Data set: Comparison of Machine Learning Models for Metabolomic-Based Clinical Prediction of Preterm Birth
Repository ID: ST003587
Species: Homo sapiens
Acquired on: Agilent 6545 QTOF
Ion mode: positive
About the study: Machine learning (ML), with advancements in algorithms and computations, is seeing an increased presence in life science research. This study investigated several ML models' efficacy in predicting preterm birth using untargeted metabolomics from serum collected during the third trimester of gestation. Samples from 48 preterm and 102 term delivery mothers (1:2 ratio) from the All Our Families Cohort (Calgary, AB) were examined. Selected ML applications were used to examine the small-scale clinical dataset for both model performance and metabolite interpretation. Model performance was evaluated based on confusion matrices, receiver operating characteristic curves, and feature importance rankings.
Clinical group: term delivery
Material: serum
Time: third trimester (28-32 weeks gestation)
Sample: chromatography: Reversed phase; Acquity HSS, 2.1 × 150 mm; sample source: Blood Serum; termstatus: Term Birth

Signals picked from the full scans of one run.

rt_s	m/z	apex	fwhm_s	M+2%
577	284.330	1.0e3	11	-
577	459.313	5.4e2	10	-
577	437.300	5.1e2	9	-
577	597.897	4.9e2	10	-
577	481.276	4.7e2	3	-
578	311.126	5.7e2	4	-
578	285.101	4.4e2	3	-
578	526.302	1.8e3	7	-
578	250.179	6.6e2	17	-
578	855.563	6.4e2	11	-
578	335.181	5.2e2	11	-
578	359.218	4.5e2	3	-
578	439.778	1.5e3	12	-
578	436.798	8.1e2	13	-
578	363.177	7.1e2	3	-
578	313.096	5.8e2	4	-
579	500.273	1.5e3	4	-
579	258.623	1.2e3	4	-
579	179.106	1.1e3	3	-
579	291.231	1.4e3	4	-
579	235.168	4.8e2	3	-
579	428.285	4.4e2	12	-
579	605.385	4.4e2	8	-
579	600.375	1.3e3	13	-
579	123.044	5.7e2	2	-
579	335.218	4.5e2	6	-
579	78.999	4.5e2	6	-
580	270.623	5.3e2	4	-
580	502.291	2.7e3	3	-
580	524.273	8.0e2	3	-
580	578.864	1.0e3	15	-
580	271.135	5.3e2	3	-
581	578.392	1.1e3	10	-
581	347.217	7.4e2	5	-
581	293.150	4.5e2	3	-
581	578.363	1.8e3	14	-
581	423.197	4.5e2	4	-
582	569.340	7.0e2	4	-
582	621.280	1.1e3	6	-
583	590.320	1.7e3	3	-
